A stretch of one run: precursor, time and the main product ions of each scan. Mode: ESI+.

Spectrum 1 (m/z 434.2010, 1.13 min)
```
- 120.0860,324
- 127.0905,475
- 153.0449,329
- 169.1020,999
- 201.0724,769
- 272.1468,244
- 323.1594,383
- 374.1705,236
- 392.1815,424
- 416.1823,304
```

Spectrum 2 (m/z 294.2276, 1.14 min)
```
- 72.0864,64
- 84.0857,83
- 107.0540,382
- 120.0850,126
- 136.0804,81
- 149.0651,86
- 206.1213,999
- 207.1250,64
- 277.1944,79
```

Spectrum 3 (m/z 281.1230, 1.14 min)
```
- 70.0711,70
- 84.0484,70
- 103.0602,98
- 120.0852,999
- 121.0879,59
- 136.0808,109
- 146.0645,109
- 150.0634,61
- 168.0709,68
- 235.1838,85
```

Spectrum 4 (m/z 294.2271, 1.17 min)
```
- 72.0869,57
- 84.0870,46
- 107.0542,367
- 120.0852,71
- 149.0643,81
- 206.1209,999
- 207.1236,79
- 277.1939,101
```

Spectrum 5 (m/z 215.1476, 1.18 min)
```
- 70.0705,365
- 72.0866,290
- 84.0855,90
- 84.9660,76
- 110.0747,67
- 116.0755,999
- 130.0930,47
```

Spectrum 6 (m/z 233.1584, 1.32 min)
```
- 74.0662,999
- 84.0497,97
- 84.0869,109
- 86.1016,907
- 87.1080,59
- 110.0753,176
- 132.1064,491
- 142.1267,119
- 143.1240,57
- 187.1478,175
```

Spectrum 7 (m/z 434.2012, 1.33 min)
```
- 127.0907,401
- 169.1013,999
- 201.0734,667
- 257.2000,211
- 272.1465,260
- 306.1332,200
- 323.1610,424
- 374.1696,192
- 392.1816,473
- 416.1798,262
```

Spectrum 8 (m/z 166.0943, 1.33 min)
```
- 84.9664,66
- 91.0588,84
- 95.0541,70
- 103.0589,643
- 105.0498,136
- 107.0548,51
- 120.0854,999
- 164.0969,109
```

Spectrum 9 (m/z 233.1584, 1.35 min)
```
- 74.0663,731
- 84.0502,69
- 84.0858,64
- 86.1021,999
- 103.0585,60
- 120.0868,48
- 130.0887,45
- 132.1059,343
- 142.1263,116
- 187.1481,180
```

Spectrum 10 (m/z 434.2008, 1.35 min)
```
- 127.0914,377
- 169.1012,999
- 201.0735,692
- 272.1470,193
- 289.1737,225
- 306.1349,239
- 323.1593,348
- 374.1731,180
- 392.1813,494
- 416.1807,258
```

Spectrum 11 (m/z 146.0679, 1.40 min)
```
- 77.0436,78
- 91.0589,375
- 100.1178,142
- 103.0565,88
- 105.0501,213
- 107.0545,112
- 117.0623,282
- 118.0700,179
- 128.0545,999
- 129.0507,263
```

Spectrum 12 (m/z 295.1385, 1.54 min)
```
- 84.0870,69
- 103.0594,152
- 120.0851,999
- 121.0892,57
- 129.1079,61
- 136.0824,58
- 148.0657,98
- 149.0649,90
- 152.0611,183
- 206.1222,142
```

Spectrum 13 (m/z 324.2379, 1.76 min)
```
- 110.0758,117
- 120.0851,76
- 137.0638,496
- 138.0723,56
- 147.1168,73
- 179.0738,120
- 236.1322,999
- 237.1346,150
- 238.1378,50
- 307.2036,132
```

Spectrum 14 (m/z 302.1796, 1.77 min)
```
- 70.0716,148
- 86.1020,277
- 107.0659,127
- 110.0766,158
- 132.1068,156
- 157.1006,157
- 185.0845,428
- 186.0937,999
- 221.0629,510
- 223.0588,180
```

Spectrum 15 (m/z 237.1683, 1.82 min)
```
- 72.0855,84
- 91.0582,53
- 103.0559,79
- 107.0542,999
- 108.0550,59
- 110.0745,57
- 120.0865,140
- 149.0621,48
- 203.9437,74
- 220.1352,181
```

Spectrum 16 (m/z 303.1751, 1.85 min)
```
- 86.1018,176
- 108.0724,146
- 129.1038,116
- 185.0865,456
- 186.0938,999
- 187.1489,103
- 204.0357,145
- 221.0631,535
- 223.0590,198
- 263.9069,104
```

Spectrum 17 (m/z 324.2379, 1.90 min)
```
- 100.0807,82
- 137.0632,621
- 138.0668,44
- 179.0724,60
- 236.1313,999
- 237.1396,137
- 307.2018,90
```

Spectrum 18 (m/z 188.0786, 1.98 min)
```
- 91.0609,174
- 115.0592,293
- 116.0648,76
- 117.0642,166
- 118.0697,999
- 142.0704,167
- 143.0771,714
- 144.0836,264
- 146.0634,274
- 155.0659,99
```

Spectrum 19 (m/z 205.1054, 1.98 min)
```
- 118.0701,948
- 130.0696,231
- 132.0860,328
- 142.0699,201
- 143.0769,521
- 144.0850,500
- 146.0645,999
- 159.0959,176
- 170.0652,207
- 188.0745,173
```

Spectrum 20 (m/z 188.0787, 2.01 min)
```
- 91.0595,219
- 115.0590,346
- 117.0630,164
- 118.0698,999
- 142.0695,289
- 143.0774,866
- 144.0847,307
- 146.0643,334
- 155.0639,75
- 170.0652,114
```

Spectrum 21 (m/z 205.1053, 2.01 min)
```
- 115.0586,176
- 118.0699,904
- 130.0700,168
- 132.0852,302
- 142.0695,229
- 143.0770,499
- 144.0848,453
- 146.0645,999
- 170.0642,197
- 188.0746,168
```

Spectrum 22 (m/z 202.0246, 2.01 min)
```
- 117.0630,145
- 118.0701,906
- 130.0694,188
- 132.0850,236
- 142.0705,204
- 143.0780,402
- 144.0843,362
- 146.0641,999
- 159.0959,218
- 170.0639,144
```

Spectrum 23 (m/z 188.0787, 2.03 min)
```
- 91.0594,187
- 115.0586,318
- 116.0645,83
- 117.0633,160
- 118.0697,999
- 142.0696,268
- 143.0770,774
- 144.0845,297
- 146.0644,348
- 170.0638,104
```

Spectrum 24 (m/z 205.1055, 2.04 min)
```
- 115.0589,203
- 118.0699,939
- 130.0696,191
- 132.0854,310
- 142.0691,249
- 143.0771,471
- 144.0850,479
- 146.0645,999
- 159.0960,175
- 170.0641,216
```

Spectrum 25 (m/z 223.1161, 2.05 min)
```
- 84.0867,67
- 103.0592,117
- 107.0548,46
- 118.0462,49
- 120.0854,999
- 131.0523,106
- 149.0643,69
- 160.9939,79
- 166.0901,80
- 179.0038,150
```

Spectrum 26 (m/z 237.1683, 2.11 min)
```
- 72.0860,109
- 107.0540,999
- 108.0579,56
- 149.0641,62
- 220.1364,209
```

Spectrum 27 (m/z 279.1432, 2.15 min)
```
- 91.0590,167
- 116.0753,261
- 118.0933,47
- 119.0536,152
- 120.0843,41
- 136.0806,999
- 137.0845,79
```

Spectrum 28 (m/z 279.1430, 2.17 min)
```
- 70.0703,64
- 91.0606,168
- 100.0800,46
- 116.0755,352
- 118.0903,53
- 119.0538,269
- 136.0798,999
- 137.0837,46
```

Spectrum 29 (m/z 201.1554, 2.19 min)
```
- 115.0587,179
- 118.0702,999
- 130.0690,187
- 132.0853,294
- 142.0691,209
- 143.0772,394
- 144.0849,270
- 146.0646,686
- 170.0630,155
- 176.9836,197
```

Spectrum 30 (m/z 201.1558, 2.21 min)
```
- 115.0587,178
- 117.0606,156
- 118.0691,999
- 130.0695,191
- 132.0858,299
- 142.0691,253
- 143.0776,418
- 144.0855,474
- 146.0638,649
- 170.0647,176
```

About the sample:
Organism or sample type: Mus musculus
Mass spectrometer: impact
Study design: Fecal metabolomics of mice infected with Trypanosoma cruzi (Chagas disease model) compared with uninfected mice. Feces were collected repeatedly from before infection up to 90 days post-infection.
Preparation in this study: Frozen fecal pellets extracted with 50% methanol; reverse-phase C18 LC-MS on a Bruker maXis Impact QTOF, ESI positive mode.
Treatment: uninfected control
Extract: 50% methanol
Health: healthy
Method: LC-MS C18 positive ESI, maXis Impact
Time: day 17 post-infection
Material: feces
Latitude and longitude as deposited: 32.84 N, 117.26 W
Infection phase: post
Keywords: Chagas, fecal, Trypanosoma cruzi
